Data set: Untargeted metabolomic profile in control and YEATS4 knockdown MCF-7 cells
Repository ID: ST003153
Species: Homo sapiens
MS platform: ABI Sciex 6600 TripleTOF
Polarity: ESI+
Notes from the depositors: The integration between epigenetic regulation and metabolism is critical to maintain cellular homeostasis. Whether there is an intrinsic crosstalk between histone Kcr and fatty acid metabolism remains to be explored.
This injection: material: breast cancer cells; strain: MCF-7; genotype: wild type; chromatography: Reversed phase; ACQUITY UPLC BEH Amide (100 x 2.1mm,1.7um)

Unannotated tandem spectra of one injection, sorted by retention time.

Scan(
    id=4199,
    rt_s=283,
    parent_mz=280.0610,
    peak_mz=[54.9853, 56.9661, 57.0722, 58.0757, 82.0018, 98.9802, 112.9789, 133.0008, 147.0147, 147.9859, 149.0271, 150.0307, 174.0305, 176.0385, 192.0382, 202.0252, 206.0219, 220.0359],
    int=[0.13, 0.20, 0.13, 0.13, 0.13, 0.58, 0.13, 0.26, 0.20, 0.61, 0.57, 1.00, 0.26, 0.20, 0.20, 0.33, 0.76, 0.49]
)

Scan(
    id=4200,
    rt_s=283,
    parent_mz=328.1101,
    peak_mz=[56.9640, 72.9627, 88.0395, 98.9788, 133.0073, 134.0645, 138.0643, 149.0271, 150.0600, 152.0758, 156.0389, 170.0526, 174.0490, 207.0640, 214.9684, 269.1248, 270.1102, 287.1391],
    int=[0.08, 0.08, 0.08, 0.08, 0.04, 0.08, 0.08, 0.08, 1.00, 0.19, 0.29, 0.67, 0.08, 0.08, 0.19, 0.12, 0.12, 0.36]
)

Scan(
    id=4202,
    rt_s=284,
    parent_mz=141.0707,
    peak_mz=[41.0675, 42.0350, 44.0411, 48.9565, 54.9905, 57.0266, 68.0543, 71.9542, 78.0221, 81.0501, 83.0026, 95.0643, 96.0699, 97.8732, 98.9788, 99.9811, 111.0098, 114.9593],
    int=[0.04, 0.10, 0.04, 0.04, 0.15, 0.05, 0.15, 0.05, 0.05, 0.10, 0.05, 1.00, 0.15, 0.05, 0.10, 0.10, 0.05, 0.05]
)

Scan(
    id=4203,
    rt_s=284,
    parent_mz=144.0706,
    peak_mz=[42.0378, 43.9600, 46.9971, 49.9259, 54.9853, 56.0533, 58.0682, 58.9788, 68.0508, 70.0701, 70.8818, 74.0084, 83.0000, 84.0829, 85.0677, 95.0656, 102.9695, 116.0256],
    int=[0.02, 0.02, 0.02, 0.02, 0.02, 0.05, 0.05, 0.05, 0.05, 0.02, 0.02, 0.02, 0.02, 1.00, 0.02, 0.02, 0.07, 0.02]
)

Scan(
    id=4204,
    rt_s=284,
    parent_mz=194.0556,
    peak_mz=[42.0350, 45.0334, 57.9900, 58.9961, 61.0089, 62.9940, 67.0414, 70.0348, 72.0461, 73.0143, 74.0072, 84.0816, 86.9943, 100.0274, 105.0074, 112.0264, 121.0362, 148.0423],
    int=[0.20, 0.10, 0.10, 0.30, 0.10, 0.10, 0.10, 0.10, 0.10, 0.10, 0.20, 0.20, 0.20, 1.00, 0.20, 0.41, 0.20, 0.41]
)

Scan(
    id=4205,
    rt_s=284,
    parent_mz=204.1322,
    peak_mz=[60.0826, 85.0314],
    int=[0.05, 1.00]
)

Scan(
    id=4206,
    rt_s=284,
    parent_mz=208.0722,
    peak_mz=[60.0815, 85.0314],
    int=[0.06, 1.00]
)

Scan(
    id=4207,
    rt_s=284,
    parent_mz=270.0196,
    peak_mz=[54.0142, 56.9682, 68.0520, 81.9967, 82.9834, 86.9615, 89.0445, 93.0444, 94.0026, 98.0610, 98.9746, 100.9403, 102.0944, 102.9567, 120.9296, 142.0040, 188.0107, 208.1819],
    int=[0.20, 0.40, 0.20, 0.60, 0.20, 0.20, 0.40, 0.20, 0.20, 0.20, 0.20, 0.20, 0.20, 0.80, 0.60, 0.40, 1.00, 0.60]
)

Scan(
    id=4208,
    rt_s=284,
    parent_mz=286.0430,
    peak_mz=[48.0015, 56.9651, 67.9836, 70.0677, 72.0795, 72.9591, 77.9998, 83.9489, 98.9788, 119.0714, 127.0937, 147.0164, 154.9401, 155.0836, 167.0258, 204.0357, 223.0943, 240.1095],
    int=[0.10, 0.10, 0.10, 1.00, 0.10, 0.10, 0.10, 0.10, 0.20, 0.20, 0.40, 0.20, 0.20, 0.20, 0.20, 0.20, 0.20, 0.20]
)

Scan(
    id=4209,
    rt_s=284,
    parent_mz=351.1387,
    peak_mz=[46.0443, 56.9672, 68.0613, 83.9798, 104.8548, 111.1371, 116.0452, 116.9508, 127.0906, 147.0147, 147.9995, 154.9349, 174.0286, 192.0343, 202.0332, 220.0359, 238.0473, 333.0881],
    int=[0.07, 0.07, 0.07, 0.07, 0.07, 0.07, 0.07, 0.07, 0.07, 0.14, 0.14, 0.14, 0.14, 0.14, 0.14, 1.00, 0.14, 0.14]
)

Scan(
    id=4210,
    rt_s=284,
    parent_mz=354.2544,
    peak_mz=[44.9495, 58.0682, 65.0677, 91.9051, 111.9371, 116.0891, 125.9224, 128.0255, 144.1068, 154.9401, 170.9169, 173.0899, 182.0863, 183.0319, 241.1690, 254.0137, 272.0307, 354.2513],
    int=[0.09, 0.18, 0.09, 0.09, 0.09, 0.09, 0.09, 0.09, 0.09, 0.09, 0.09, 0.09, 0.18, 0.09, 0.18, 0.18, 0.18, 1.00]
)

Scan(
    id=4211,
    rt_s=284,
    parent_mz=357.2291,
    peak_mz=[44.0541, 70.0677, 72.0843, 86.0961, 116.0801, 125.8925, 128.1145, 136.0800, 144.0663, 169.1430, 183.1517, 197.1411, 227.0009, 254.0160, 256.9677, 272.0261, 298.0647, 354.2566],
    int=[0.16, 1.00, 0.16, 0.31, 0.16, 0.16, 0.16, 0.16, 0.16, 0.62, 0.31, 0.47, 0.47, 0.31, 0.31, 0.31, 0.31, 0.31]
)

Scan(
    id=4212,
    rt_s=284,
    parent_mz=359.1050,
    peak_mz=[70.0677, 130.0513, 132.1092, 156.0389, 170.0508, 194.9883, 212.0053, 214.9333, 221.0962, 223.0838, 230.0111, 240.1160, 240.9879, 241.1734, 252.0554, 256.9790, 257.9825, 342.0790],
    int=[0.40, 0.20, 0.20, 0.20, 0.40, 0.20, 0.20, 0.20, 0.20, 0.40, 0.60, 1.00, 0.40, 0.40, 0.40, 0.60, 0.40, 0.40]
)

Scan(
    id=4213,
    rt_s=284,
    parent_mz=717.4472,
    peak_mz=[60.0140, 61.0506, 222.0627, 227.0961, 268.9635, 282.0985, 286.2777, 313.1385, 359.0631, 382.3167, 400.2349, 437.3347, 463.0085, 481.2934, 499.2979, 528.6293, 545.7129, 582.3456],
    int=[0.50, 0.50, 0.50, 0.50, 0.50, 0.50, 0.50, 0.50, 0.50, 0.50, 0.50, 0.50, 0.50, 0.50, 1.00, 0.50, 0.50, 1.00]
)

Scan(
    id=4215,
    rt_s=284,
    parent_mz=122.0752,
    peak_mz=[40.0258, 42.0350, 45.0126, 51.9853, 53.0680, 54.0358, 54.9018, 56.0680, 57.0371, 60.9122, 65.0392, 67.0539, 68.0542, 68.8904, 69.0736, 74.8972, 76.0889, 119.8638],
    int=[0.43, 1.00, 0.43, 0.43, 0.43, 0.43, 0.43, 0.43, 0.50, 0.43, 0.43, 0.43, 0.43, 0.43, 0.43, 0.43, 0.43, 0.50]
)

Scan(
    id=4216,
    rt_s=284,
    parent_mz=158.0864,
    peak_mz=[40.9604, 43.0146, 44.0522, 45.9442, 49.0096, 54.9841, 56.0501, 56.9618, 70.0676, 71.9565, 84.0815, 96.9977, 98.0608, 98.9787, 99.9781, 111.9741, 116.0769, 126.9748],
    int=[0.29, 0.33, 0.33, 0.29, 0.33, 0.67, 0.33, 0.33, 0.67, 0.67, 0.33, 0.33, 1.00, 0.67, 0.33, 0.33, 0.33, 0.67]
)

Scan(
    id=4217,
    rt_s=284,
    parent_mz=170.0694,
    peak_mz=[43.0192, 55.0561, 56.0491, 58.9960, 65.0404, 69.9583, 70.9941, 71.9506, 78.8997, 82.0539, 83.0460, 85.0132, 87.0296, 97.0102, 99.0318, 138.0410, 139.0517, 152.0583],
    int=[0.04, 0.07, 0.04, 0.04, 0.15, 0.04, 0.07, 0.04, 0.04, 0.04, 0.04, 0.11, 0.04, 0.07, 0.11, 0.15, 1.00, 0.15]
)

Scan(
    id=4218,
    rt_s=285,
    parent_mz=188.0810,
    peak_mz=[43.0211, 58.9938, 65.0381, 72.0841, 84.0841, 87.0270, 91.0582, 99.0290, 100.0779, 106.0684, 107.0767, 118.0704, 138.0460, 139.0484, 140.0578, 144.0830, 152.0583, 170.0652],
    int=[0.04, 0.12, 0.12, 0.08, 0.08, 0.08, 0.08, 0.16, 0.12, 0.12, 0.20, 0.16, 0.08, 0.90, 0.28, 0.08, 0.58, 1.00]
)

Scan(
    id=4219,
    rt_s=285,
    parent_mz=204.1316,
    peak_mz=[43.0192, 57.0350, 60.0826, 85.0352, 144.1066],
    int=[0.03, 0.02, 0.09, 1.00, 0.02]
)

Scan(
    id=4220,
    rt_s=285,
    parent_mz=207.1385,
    peak_mz=[60.0826, 85.0313, 144.1066],
    int=[0.06, 1.00, 0.03]
)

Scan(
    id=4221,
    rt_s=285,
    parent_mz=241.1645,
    peak_mz=[54.9852, 58.0670, 70.0676, 84.0828, 98.0984, 98.9773, 100.1116, 114.0553, 126.0926, 128.1096, 144.1049, 168.1062, 196.1062, 213.1668, 241.1643],
    int=[0.01, 0.16, 0.03, 0.11, 0.03, 0.22, 0.01, 0.01, 0.01, 0.06, 0.01, 0.02, 0.08, 0.01, 1.00]
)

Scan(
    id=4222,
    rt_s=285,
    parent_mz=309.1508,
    peak_mz=[81.0462, 122.0742, 140.0578, 170.0688, 188.0798, 241.1643],
    int=[0.03, 0.48, 0.05, 1.00, 0.41, 0.06]
)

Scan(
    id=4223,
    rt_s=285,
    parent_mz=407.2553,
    peak_mz=[85.0300, 122.0742, 145.0529, 170.0670, 188.0817, 204.1297],
    int=[0.17, 0.10, 0.07, 0.16, 0.10, 1.00]
)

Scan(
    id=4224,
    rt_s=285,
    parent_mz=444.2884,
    peak_mz=[60.0815, 85.0326, 145.0512, 204.1297, 210.8586, 228.9230, 232.9701, 241.1621, 255.1772, 403.0791],
    int=[0.03, 0.09, 0.03, 1.00, 0.03, 0.03, 0.03, 0.18, 0.03, 0.05]
)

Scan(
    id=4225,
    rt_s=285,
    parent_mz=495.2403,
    peak_mz=[120.0840, 145.0614, 204.1297, 205.1108, 216.1070, 219.1193, 241.1709, 273.1278, 291.1582, 292.1375, 318.1542, 330.1649, 333.1723, 348.1747, 392.2142, 402.1936, 435.0916, 477.2316],
    int=[0.33, 0.33, 1.00, 0.33, 0.66, 0.33, 0.50, 0.66, 0.33, 0.33, 0.33, 0.33, 0.33, 0.33, 0.33, 0.33, 0.33, 0.33]
)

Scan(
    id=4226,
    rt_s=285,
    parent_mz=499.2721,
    peak_mz=[85.9396, 91.9805, 110.0787, 213.1155, 221.1063, 229.9362, 239.8066, 249.1052, 266.9456, 267.1247, 275.7983, 291.1990, 296.8427, 298.1128, 303.1519, 305.7390, 368.1767, 481.2527],
    int=[0.25, 0.25, 0.25, 0.25, 0.25, 0.25, 0.50, 1.00, 0.25, 0.25, 0.25, 0.25, 0.25, 0.25, 0.25, 0.25, 0.75, 0.75]
)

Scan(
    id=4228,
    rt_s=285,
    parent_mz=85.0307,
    peak_mz=[42.0377, 43.0183, 43.9748, 45.0031, 48.9948, 54.8945, 55.9712, 57.0297, 61.9321, 62.8880, 64.0974, 68.0519, 68.9639, 69.9019, 76.0571, 77.9004, 79.0021, 85.0313],
    int=[0.50, 1.00, 0.50, 0.50, 0.43, 0.43, 0.43, 0.50, 0.43, 0.43, 0.43, 0.50, 0.43, 0.43, 0.43, 0.43, 0.43, 0.50]
)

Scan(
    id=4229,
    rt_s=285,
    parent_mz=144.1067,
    peak_mz=[41.0008, 42.0368, 43.0174, 43.9553, 51.9924, 58.0670, 58.9798, 67.0781, 69.0549, 70.0688, 75.9492, 84.0815, 85.0443, 102.9694, 113.0325, 116.9248, 128.0714, 129.0817],
    int=[0.04, 0.05, 0.05, 0.10, 0.04, 0.10, 0.19, 0.05, 0.05, 0.05, 0.05, 1.00, 0.05, 0.19, 0.10, 0.05, 0.05, 0.05]
)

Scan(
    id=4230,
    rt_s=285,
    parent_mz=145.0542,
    peak_mz=[43.0174, 44.0513, 56.0480, 60.0640, 62.9282, 70.9089, 71.0699, 82.9717, 84.0841, 85.0339, 91.0582, 94.9244, 98.9186, 100.9373, 103.9600, 118.0765, 122.9016, 131.9621],
    int=[0.14, 0.14, 0.28, 0.14, 1.00, 0.14, 0.14, 0.14, 0.14, 0.43, 0.14, 0.14, 0.14, 0.14, 0.14, 0.14, 0.14, 0.28]
)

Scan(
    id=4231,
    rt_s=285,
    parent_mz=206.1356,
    peak_mz=[43.0192, 57.0339, 60.0815, 61.0856, 82.9986, 84.0815, 85.0313, 86.0334, 87.0348, 111.0051, 144.1066, 146.1127],
    int=[0.04, 0.04, 0.16, 0.04, 0.02, 0.03, 1.00, 0.54, 0.90, 0.03, 0.02, 0.03]
)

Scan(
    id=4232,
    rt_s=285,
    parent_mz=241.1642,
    peak_mz=[58.0660, 70.0665, 81.0336, 84.0815, 98.0984, 98.9773, 100.1145, 116.0723, 126.0595, 128.1096, 144.1032, 168.1062, 196.1023, 213.1668, 241.1643],
    int=[0.17, 0.03, 0.01, 0.10, 0.02, 0.15, 0.01, 0.01, 0.01, 0.05, 0.01, 0.02, 0.09, 0.01, 1.00]
)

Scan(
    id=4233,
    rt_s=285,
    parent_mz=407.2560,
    peak_mz=[60.0815, 85.0300, 145.0529, 204.1318, 241.1665],
    int=[0.03, 0.11, 0.06, 1.00, 0.02]
)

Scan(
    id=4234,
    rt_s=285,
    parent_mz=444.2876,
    peak_mz=[60.0804, 85.0313, 145.0512, 204.1318, 241.1600],
    int=[0.02, 0.13, 0.03, 1.00, 0.11]
)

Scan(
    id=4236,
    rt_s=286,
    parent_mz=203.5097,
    peak_mz=[60.0827, 85.0315],
    int=[0.04, 1.00]
)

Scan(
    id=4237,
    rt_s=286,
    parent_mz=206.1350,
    peak_mz=[43.0193, 57.0341, 60.0816, 61.0868, 85.0302, 86.0336, 87.0363, 144.1052],
    int=[0.03, 0.02, 0.08, 0.02, 1.00, 0.35, 0.60, 0.02]
)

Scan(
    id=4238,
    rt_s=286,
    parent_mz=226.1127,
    peak_mz=[45.0353, 52.0696, 58.9788, 60.0848, 69.9055, 79.0534, 83.0039, 84.0018, 85.0289, 86.0336, 87.0324, 97.0796, 100.1133, 101.0096, 102.0163, 102.9710, 107.0508, 120.0626],
    int=[0.19, 0.19, 0.19, 0.19, 0.19, 0.28, 0.28, 0.37, 1.00, 0.46, 0.62, 0.19, 0.19, 0.19, 0.19, 0.77, 0.28, 0.28]
)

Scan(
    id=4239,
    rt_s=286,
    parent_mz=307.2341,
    peak_mz=[104.1093],
    int=[1.00]
)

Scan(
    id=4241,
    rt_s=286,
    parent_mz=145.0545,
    peak_mz=[43.0202, 56.0502, 57.0319, 59.0706, 62.9283, 69.0551, 70.0678, 72.0473, 77.9663, 81.0464, 84.0829, 85.0302, 85.9098, 86.0623, 89.9060, 103.9631, 121.9688, 131.9640],
    int=[0.13, 0.13, 0.22, 0.09, 1.00, 0.09, 0.09, 0.09, 0.09, 0.09, 0.09, 0.43, 0.09, 0.09, 0.09, 0.13, 0.09, 0.13]
)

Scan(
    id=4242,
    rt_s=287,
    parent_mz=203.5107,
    peak_mz=[60.0816, 85.0315],
    int=[0.04, 1.00]
)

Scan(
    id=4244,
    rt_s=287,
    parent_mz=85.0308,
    peak_mz=[41.0387, 41.9167, 42.0359, 43.0166, 44.0159, 44.9976, 53.0169, 53.9295, 54.9655, 57.0340, 61.0649, 66.9700, 67.8898, 68.0439, 73.8997, 75.9041, 81.1008, 85.0302],
    int=[0.27, 0.06, 0.87, 0.20, 0.07, 1.00, 0.13, 0.07, 0.07, 0.20, 0.07, 0.07, 0.07, 0.13, 0.07, 0.07, 0.07, 0.33]
)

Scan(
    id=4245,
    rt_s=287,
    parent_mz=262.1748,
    peak_mz=[59.0501, 60.0827, 85.0302, 144.1069, 145.0532, 262.1754],
    int=[0.07, 0.05, 1.00, 0.04, 0.05, 0.03]
)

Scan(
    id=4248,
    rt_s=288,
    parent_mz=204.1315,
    peak_mz=[60.0827, 85.0315],
    int=[0.07, 1.00]
)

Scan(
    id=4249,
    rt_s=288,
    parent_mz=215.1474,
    peak_mz=[60.0837, 70.0678, 72.0831, 85.0315, 98.9775, 144.1035, 154.9367],
    int=[0.06, 0.03, 0.71, 1.00, 0.06, 0.03, 0.04]
)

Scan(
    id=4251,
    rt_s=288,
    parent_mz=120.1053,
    peak_mz=[43.0212, 44.0495, 45.0589, 58.0671, 59.0749, 60.0816, 72.0807, 74.1028, 77.0396, 91.0597, 102.0944, 103.0580, 105.0507, 120.1073],
    int=[0.08, 0.03, 0.02, 0.95, 0.72, 0.09, 0.02, 0.02, 0.12, 0.03, 1.00, 0.08, 0.02, 0.03]
)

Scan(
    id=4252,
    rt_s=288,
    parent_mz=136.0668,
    peak_mz=[43.0212, 58.0671, 59.0706, 65.0405, 77.0396, 79.0559, 91.0543, 92.0278, 93.0580, 94.0408, 102.0944, 103.0551, 105.0449, 107.0508, 109.0565, 117.0573, 119.0392, 136.0653],
    int=[0.03, 0.13, 0.05, 0.10, 0.05, 0.05, 1.00, 0.20, 0.05, 0.17, 0.17, 0.05, 0.05, 0.53, 0.10, 0.05, 0.97, 0.28]
)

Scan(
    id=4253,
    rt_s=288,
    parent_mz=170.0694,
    peak_mz=[44.9825, 65.0394, 70.9966, 83.0615, 85.0120, 91.0597, 93.0607, 96.0452, 97.0117, 99.0278, 106.0701, 107.0769, 124.0904, 135.0704, 138.0396, 139.0487, 140.0597, 152.0568],
    int=[0.04, 0.12, 0.04, 0.06, 0.06, 0.04, 0.04, 0.06, 0.09, 0.20, 0.06, 0.04, 0.06, 0.13, 0.13, 1.00, 0.06, 0.17]
)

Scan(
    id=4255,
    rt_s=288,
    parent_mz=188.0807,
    peak_mz=[55.0541, 58.0661, 58.9972, 65.0416, 70.0642, 72.0843, 84.0816, 97.0131, 99.0292, 100.0767, 107.0755, 118.0691, 126.0392, 138.0429, 139.0503, 140.0597, 152.0568, 170.0673],
    int=[0.04, 0.04, 0.08, 0.06, 0.04, 0.12, 0.04, 0.06, 0.39, 0.08, 0.15, 0.06, 0.06, 0.06, 0.99, 0.25, 0.37, 1.00]
)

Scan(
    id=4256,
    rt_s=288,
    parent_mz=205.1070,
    peak_mz=[43.0184, 57.0351, 60.0816, 61.0857, 85.0302, 86.0349, 100.0233, 145.1107],
    int=[0.05, 0.03, 0.12, 0.04, 1.00, 0.78, 0.11, 0.04]
)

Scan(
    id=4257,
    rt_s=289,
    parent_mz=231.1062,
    peak_mz=[57.0149, 58.0650, 60.0827, 61.0835, 70.0666, 71.0606, 84.0816, 85.0315, 86.0336, 98.9761, 100.0219, 105.9268, 113.0730, 114.0555, 116.0771, 118.0737, 145.1124, 146.0281],
    int=[0.04, 0.04, 0.12, 0.08, 1.00, 0.04, 0.04, 0.81, 1.00, 0.08, 0.12, 0.04, 0.04, 0.04, 0.23, 0.04, 0.08, 0.08]
)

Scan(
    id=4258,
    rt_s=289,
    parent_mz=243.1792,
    peak_mz=[58.0650, 70.0666, 72.0843, 81.0350, 84.0829, 98.9803, 99.9839, 100.9799, 116.1104, 118.0889, 128.1098, 197.1728, 198.1152, 243.1768],
    int=[0.07, 0.03, 0.03, 0.03, 0.07, 0.04, 0.03, 0.03, 0.03, 0.03, 0.05, 1.00, 0.03, 0.64]
)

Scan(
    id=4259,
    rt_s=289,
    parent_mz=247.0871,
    peak_mz=[40.9362, 43.9423, 70.0666, 72.0879, 73.0852, 74.9813, 84.0404, 85.0522, 99.0572, 107.8958, 114.0840, 116.0725, 118.0889, 136.0637, 183.1366, 186.8947, 197.1688, 243.1856],
    int=[0.25, 0.25, 0.50, 0.25, 0.25, 0.25, 0.25, 0.25, 0.25, 0.25, 0.25, 0.50, 0.25, 1.00, 0.50, 0.50, 0.75, 0.75]
)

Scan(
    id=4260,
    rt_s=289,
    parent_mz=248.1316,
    peak_mz=[45.0324, 56.9661, 60.0674, 70.0666, 71.0499, 72.9435, 82.0006, 84.0468, 85.0328, 86.0622, 90.0620, 98.9733, 100.0359, 113.0745, 114.0600, 136.0637, 142.0058, 159.0837],
    int=[0.09, 0.09, 0.09, 1.00, 0.09, 0.09, 0.09, 0.09, 0.19, 0.09, 0.09, 0.19, 0.09, 0.76, 0.63, 0.19, 0.19, 0.19]
)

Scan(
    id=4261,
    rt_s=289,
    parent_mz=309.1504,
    peak_mz=[81.0464, 122.0744, 140.0581, 170.0691, 188.0801],
    int=[0.03, 0.45, 0.04, 1.00, 0.43]
)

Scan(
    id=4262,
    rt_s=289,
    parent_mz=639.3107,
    peak_mz=[81.0501, 99.0292, 122.0760, 130.0498, 140.0597, 152.0551, 170.0691, 188.0820, 337.2021, 362.7664, 579.1757, 639.3145],
    int=[0.02, 0.03, 0.69, 0.02, 0.04, 0.03, 1.00, 0.55, 0.02, 0.02, 0.02, 0.05]
)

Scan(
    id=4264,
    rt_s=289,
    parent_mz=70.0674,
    peak_mz=[41.0397, 42.0369, 43.0562, 44.0533, 45.0438, 46.0387, 47.9500, 49.0520, 50.0641, 51.0233, 53.0405, 54.0390, 57.9537, 60.1176, 60.9091, 68.0521, 70.0678],
    int=[0.09, 0.01, 0.09, 0.01, 0.01, 0.01, 0.01, 0.01, 0.01, 0.01, 0.03, 0.01, 0.01, 0.02, 0.01, 0.14, 1.00]
)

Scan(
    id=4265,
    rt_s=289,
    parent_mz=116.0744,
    peak_mz=[70.0678],
    int=[1.00]
)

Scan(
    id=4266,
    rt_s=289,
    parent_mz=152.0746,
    peak_mz=[70.0666],
    int=[1.00]
)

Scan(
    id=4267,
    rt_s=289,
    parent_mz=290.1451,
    peak_mz=[44.0495, 70.0690, 72.0796, 84.0482, 86.0219, 98.9804, 106.0542, 114.0586, 116.0696, 124.0779, 136.9932, 155.9759, 157.0589, 159.0785, 173.0975, 177.0770, 208.0219, 244.2477],
    int=[0.40, 0.60, 0.20, 0.20, 0.20, 0.40, 0.40, 0.20, 1.00, 0.20, 0.20, 0.20, 0.20, 0.20, 0.20, 0.20, 0.20, 0.20]
)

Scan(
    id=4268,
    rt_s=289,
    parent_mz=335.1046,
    peak_mz=[44.0701, 70.0702, 71.0133, 101.0096, 104.1137, 114.0586, 115.0604, 116.0757, 132.1191, 135.0117, 136.0130, 143.8406, 147.9843, 202.0214, 215.0552, 220.0320, 238.0411, 317.1030],
    int=[0.17, 0.34, 0.17, 0.17, 0.17, 0.34, 0.17, 0.34, 0.17, 0.17, 0.17, 0.17, 0.34, 0.34, 0.34, 1.00, 0.34, 0.34]
)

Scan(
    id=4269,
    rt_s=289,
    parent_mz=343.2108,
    peak_mz=[70.0702, 73.0264, 86.1067, 87.0586, 92.9022, 96.0590, 106.1367, 112.9267, 116.0757, 122.0714, 123.0828, 123.9950, 154.0215, 172.9459, 183.0740, 229.1618, 235.1272, 260.9642],
    int=[1.00, 0.25, 0.25, 0.25, 0.25, 0.25, 0.25, 0.25, 0.50, 0.25, 0.50, 0.25, 0.50, 0.75, 0.50, 0.50, 0.50, 0.50]
)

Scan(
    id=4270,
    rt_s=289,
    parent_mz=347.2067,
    peak_mz=[53.0487, 72.0808, 74.0629, 81.8709, 86.0988, 116.0772, 130.0547, 143.1285, 147.0813, 149.9672, 156.0408, 159.0058, 159.1281, 161.1288, 170.0473, 177.8858, 203.0775, 248.1330],
    int=[0.25, 0.50, 0.50, 0.25, 1.00, 0.25, 0.75, 0.25, 0.75, 0.25, 0.50, 0.25, 0.25, 0.25, 0.50, 0.25, 0.25, 0.50]
)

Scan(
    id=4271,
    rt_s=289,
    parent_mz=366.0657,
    peak_mz=[42.9281, 69.9126, 70.0666, 72.0819, 81.9141, 84.0456, 106.0513, 110.0687, 116.0726, 120.0673, 156.0777, 171.0825, 183.9173, 207.0946, 212.0608, 221.9938, 223.9560, 235.1294],
    int=[0.03, 0.03, 0.34, 0.03, 0.03, 0.03, 0.03, 0.03, 1.00, 0.03, 0.03, 0.03, 0.03, 0.03, 0.03, 0.03, 0.03, 0.03]
)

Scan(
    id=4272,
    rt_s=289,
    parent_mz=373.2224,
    peak_mz=[70.0666, 86.0975, 93.0662, 116.0742, 127.0907, 143.1234, 155.0838, 160.0425, 171.1247, 214.9583, 219.1407, 240.1773, 256.1306, 258.1611, 268.1738, 271.1093, 286.1877, 373.2213],
    int=[0.71, 0.39, 0.02, 0.06, 0.14, 0.12, 1.00, 0.04, 0.08, 0.04, 0.08, 0.08, 0.04, 0.04, 0.11, 0.04, 0.04, 0.12]
)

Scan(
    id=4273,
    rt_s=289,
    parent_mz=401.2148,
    peak_mz=[50.9450, 70.0690, 86.0962, 101.0195, 102.0476, 116.0742, 129.1076, 130.0611, 141.1080, 143.1234, 155.0855, 158.1051, 169.1011, 175.1207, 176.0238, 196.1068, 220.0424, 269.0952],
    int=[0.25, 0.50, 0.50, 0.25, 0.25, 1.00, 0.25, 0.50, 0.75, 0.25, 0.75, 0.50, 0.50, 0.25, 0.25, 0.50, 0.50, 0.50]
)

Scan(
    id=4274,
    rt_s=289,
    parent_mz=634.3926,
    peak_mz=[86.1001, 134.9415, 160.0425, 206.9248, 228.9618, 255.2318, 356.8938, 388.0099, 399.0919, 405.3151, 443.2625, 457.3143, 461.5224, 463.4597, 506.4208, 531.1079, 625.1627, 634.3924],
    int=[0.04, 0.04, 0.04, 0.04, 0.04, 0.04, 0.04, 0.04, 0.04, 0.04, 0.03, 0.04, 0.04, 0.03, 0.04, 0.04, 0.04, 1.00]
)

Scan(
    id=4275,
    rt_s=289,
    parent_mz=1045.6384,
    peak_mz=[46.9683, 55.9535, 61.0254, 165.8366, 180.0121, 253.2777, 272.2466, 274.8989, 315.9604, 344.9367, 365.0589, 365.6687, 399.7267, 459.0982, 634.3959, 913.6265, 1027.4824, 1045.6444],
    int=[0.09, 0.09, 0.09, 0.09, 0.09, 0.09, 0.09, 0.09, 0.09, 0.09, 0.09, 0.09, 0.09, 0.09, 0.73, 0.18, 0.18, 1.00]
)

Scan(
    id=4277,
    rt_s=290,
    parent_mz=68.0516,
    peak_mz=[40.4315, 40.8032, 41.0415, 42.0332, 44.9825, 47.9753, 48.9664, 50.9811, 51.5436, 54.1165, 54.2686, 54.6066, 54.8145, 54.9384, 57.9291, 58.7298, 59.3507, 68.0544],
    int=[0.25, 0.25, 0.50, 0.21, 0.21, 0.25, 0.21, 0.21, 0.25, 0.21, 0.21, 0.21, 0.21, 0.21, 0.21, 0.21, 0.21, 1.00]
)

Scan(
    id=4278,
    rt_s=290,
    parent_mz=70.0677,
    peak_mz=[41.0388, 42.0360, 43.0553, 44.0505, 51.0263, 53.0385, 54.0111, 68.0509, 70.0666],
    int=[0.10, 0.02, 0.09, 0.05, 0.01, 0.01, 0.01, 0.13, 1.00]
)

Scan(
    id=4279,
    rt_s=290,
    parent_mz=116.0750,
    peak_mz=[43.0562, 68.0509, 70.0713],
    int=[0.03, 0.02, 1.00]
)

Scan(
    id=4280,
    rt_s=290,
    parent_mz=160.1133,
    peak_mz=[70.0666],
    int=[1.00]
)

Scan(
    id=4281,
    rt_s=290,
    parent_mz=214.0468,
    peak_mz=[54.9895, 56.9651, 70.0678, 72.9592, 98.9790, 106.0007, 136.0097, 152.0101, 154.0285],
    int=[0.03, 0.13, 0.53, 0.04, 1.00, 0.06, 0.19, 0.03, 0.03]
)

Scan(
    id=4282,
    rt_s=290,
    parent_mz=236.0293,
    peak_mz=[43.0203, 49.0294, 50.9079, 56.9662, 70.0666, 71.9531, 72.9616, 82.9630, 84.9642, 98.9748, 105.0709, 105.9992, 107.0552, 116.1044, 131.0470, 136.0130, 152.0119, 154.0250],
    int=[0.08, 0.08, 0.08, 1.00, 0.22, 0.08, 0.22, 0.08, 0.15, 0.56, 0.08, 0.53, 0.08, 0.08, 0.15, 0.81, 0.15, 0.75]
)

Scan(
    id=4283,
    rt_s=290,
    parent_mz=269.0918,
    peak_mz=[56.9662, 70.0655, 72.9604, 84.9603, 105.9963, 110.0746, 116.0742, 136.0097, 138.0265, 152.0067, 154.0198, 170.0198, 172.0341, 209.9866, 223.0798, 237.9826, 251.0794, 269.0883],
    int=[0.13, 0.56, 0.11, 0.05, 0.10, 0.05, 0.05, 0.48, 0.12, 0.23, 1.00, 0.03, 0.11, 0.05, 0.06, 0.05, 0.11, 0.17]
)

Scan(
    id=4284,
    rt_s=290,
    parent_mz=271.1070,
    peak_mz=[56.9662, 62.0285, 70.0678, 72.0605, 72.9604, 76.0046, 98.9790, 105.9992, 108.0171, 126.0251, 136.0130, 138.0348, 152.0067, 154.0233, 156.0391, 172.0341, 225.0847, 269.0929],
    int=[0.40, 0.08, 0.44, 0.08, 0.16, 0.16, 0.40, 0.16, 0.16, 0.16, 0.24, 0.16, 0.16, 1.00, 0.40, 0.16, 0.16, 0.16]
)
